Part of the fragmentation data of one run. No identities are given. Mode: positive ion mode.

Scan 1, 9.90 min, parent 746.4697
133.080 3
330.191 2
381.216 2
410.241 2
435.239 2
504.305 2
555.346 2
692.424 2
697.438 2
697.770 5
698.107 3
743.446 2
743.786 2
746.471 100

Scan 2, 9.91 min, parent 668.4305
117.088 2
175.129 1
351.215 1
389.242 1
395.248 1
405.235 1
424.262 1
429.266 1
431.271 1
439.270 1
447.279 1
493.285 1
505.318 1
668.430 100

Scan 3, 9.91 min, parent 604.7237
117.088 2
380.237 1
389.241 2
433.262 2
438.275 1
447.281 2
448.279 2
505.318 2
545.354 2
549.355 2
563.362 2
564.377 1
575.364 1
604.723 100

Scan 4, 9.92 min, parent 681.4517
157.120 49
175.130 58
380.233 50
389.241 71
403.237 52
438.267 50
447.280 100
505.318 73
563.360 70
621.400 74
677.759 81
678.095 67
678.428 67
679.436 54

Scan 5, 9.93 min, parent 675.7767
133.081 53
331.202 54
374.222 54
377.205 63
380.235 65
389.239 78
403.236 95
432.257 73
447.280 60
461.278 100
490.296 73
519.316 60
548.844 54
621.400 65

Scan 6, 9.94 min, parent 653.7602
108.084 1
117.089 2
175.126 2
233.171 1
331.199 1
375.220 2
389.245 2
395.241 1
419.253 2
447.282 3
449.265 1
505.325 2
549.353 1
653.759 100

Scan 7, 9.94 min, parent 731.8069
87.043 2
117.088 2
410.243 2
418.253 2
419.260 2
446.269 2
461.280 3
482.308 2
651.409 2
677.779 2
683.109 5
683.443 3
683.787 2
731.807 100

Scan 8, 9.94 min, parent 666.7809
117.091 67
175.131 67
313.192 62
380.738 61
389.243 62
391.216 70
409.255 69
439.270 73
447.282 94
448.284 62
468.290 99
497.309 62
505.325 100
664.095 60

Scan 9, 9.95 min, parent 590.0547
99.080 3
108.085 2
115.072 2
139.068 2
175.127 2
371.235 2
380.238 2
389.241 3
429.273 2
447.280 3
505.326 3
587.375 2
587.620 2
590.052 100

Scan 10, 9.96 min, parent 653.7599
117.089 1
175.130 1
313.195 1
389.241 2
405.236 1
446.272 1
447.285 2
463.278 1
475.290 1
504.815 1
505.323 1
563.360 1
621.405 1
653.760 100

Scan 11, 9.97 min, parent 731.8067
175.131 1
366.223 1
447.275 1
453.270 1
519.316 1
563.368 1
593.380 1
621.407 1
682.772 1
683.116 1
683.438 1
683.780 1
709.460 1
731.807 100

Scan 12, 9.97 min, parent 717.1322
117.087 2
175.130 2
410.256 1
417.258 1
433.268 1
463.277 1
497.304 1
521.319 1
593.378 1
668.106 1
668.433 3
668.770 3
669.104 3
717.133 100

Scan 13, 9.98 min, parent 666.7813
117.089 98
380.239 69
389.242 55
409.259 63
410.747 55
439.268 76
447.287 71
449.264 81
468.286 62
505.326 55
563.368 70
621.407 60
663.423 100
664.092 59

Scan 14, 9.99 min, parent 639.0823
117.088 2
157.119 2
175.129 3
313.196 2
389.240 3
419.250 2
447.280 3
477.294 2
482.297 3
505.321 2
563.363 2
593.372 2
621.403 2
639.080 100

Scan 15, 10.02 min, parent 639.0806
115.071 1
175.128 2
361.210 2
389.238 3
419.250 1
429.268 1
447.281 2
453.284 1
453.781 1
477.291 1
563.364 1
593.371 2
621.405 2
639.081 100

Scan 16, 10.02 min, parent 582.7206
117.089 68
313.187 59
351.219 44
371.231 34
380.237 53
389.240 100
409.254 62
409.757 38
438.273 79
447.280 98
467.298 68
496.310 33
525.840 32
563.367 40

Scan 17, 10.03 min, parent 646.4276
117.087 63
133.083 75
313.192 71
331.197 70
347.195 65
351.714 65
388.230 87
389.237 88
409.257 68
417.255 100
447.278 86
504.818 69
505.316 69
563.354 71

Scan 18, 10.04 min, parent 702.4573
175.129 1
186.121 1
377.205 1
388.234 1
405.235 1
424.266 1
447.283 1
452.272 1
505.323 1
621.402 1
653.754 1
671.412 1
698.967 1
702.457 100

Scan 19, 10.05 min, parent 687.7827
117.091 3
175.126 2
233.171 2
347.196 2
419.251 3
482.307 2
540.338 2
638.746 2
639.087 4
639.418 4
639.750 2
651.414 2
668.092 3
687.780 100

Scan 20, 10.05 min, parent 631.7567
117.088 80
361.213 58
380.238 50
389.242 83
395.240 100
409.259 44
409.760 47
419.254 64
431.269 61
447.283 62
453.286 55
477.291 49
482.301 60
535.335 56

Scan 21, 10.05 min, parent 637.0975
117.088 91
313.191 80
389.243 66
395.245 48
409.262 54
419.252 100
424.263 60
447.285 90
482.301 52
505.323 66
621.405 86
634.905 89
635.149 95
635.406 73

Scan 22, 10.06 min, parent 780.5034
117.088 3
166.085 2
177.109 2
197.110 2
403.230 2
526.327 2
688.111 3
716.794 2
726.458 2
731.800 5
732.142 6
732.802 2
765.486 2
780.503 100

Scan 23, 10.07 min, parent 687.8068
117.090 1
133.090 1
175.135 1
389.255 2
424.274 1
431.283 1
433.284 1
447.301 2
463.296 1
621.423 1
638.772 1
639.438 1
665.448 1
687.806 100

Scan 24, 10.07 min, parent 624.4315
175.133 2
233.181 1
371.246 2
375.240 2
380.251 2
389.259 2
431.288 2
438.294 2
447.299 2
505.339 2
563.385 3
621.435 2
622.038 9
624.431 100

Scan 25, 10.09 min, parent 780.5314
117.092 3
133.090 2
233.177 3
329.194 2
447.281 2
505.331 2
607.407 2
687.478 2
726.493 2
731.818 2
736.831 2
737.848 2
778.051 2
780.532 100

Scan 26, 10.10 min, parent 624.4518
117.097 1
317.204 1
375.255 1
389.273 2
402.279 1
431.299 1
433.297 2
447.313 2
460.320 1
540.040 1
549.388 2
563.404 2
622.060 6
624.452 100

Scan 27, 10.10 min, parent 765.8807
389.266 2
393.225 2
417.282 2
475.329 2
490.346 2
599.415 2
687.825 2
695.487 2
716.846 2
717.177 5
717.512 3
717.840 2
718.182 2
765.882 100

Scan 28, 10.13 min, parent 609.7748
108.091 2
157.131 1
233.186 1
313.213 3
322.216 2
371.256 1
389.270 3
438.308 2
447.314 4
448.310 2
505.358 2
525.367 1
563.398 2
609.774 100

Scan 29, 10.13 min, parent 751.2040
333.207 1
361.235 1
388.763 1
403.265 2
405.263 1
432.291 2
460.321 1
468.826 2
696.836 1
702.165 2
702.501 3
702.839 3
703.172 2
751.204 100

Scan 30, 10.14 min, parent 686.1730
117.096 55
389.270 100
410.273 55
447.314 75
468.323 64
497.343 67
505.357 69
621.445 51
623.425 59
681.477 58
682.482 81
682.815 82
683.156 72
683.489 52

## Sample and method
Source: Mus musculus
MS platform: maXis
Run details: time: day after treatment: d8; material: feces; treatment stage: Post-treatment; method: C18 reverse phase, positive ESI LC-MS/MS; treatment: pHMO in drinking water
Keywords: Metabolomics
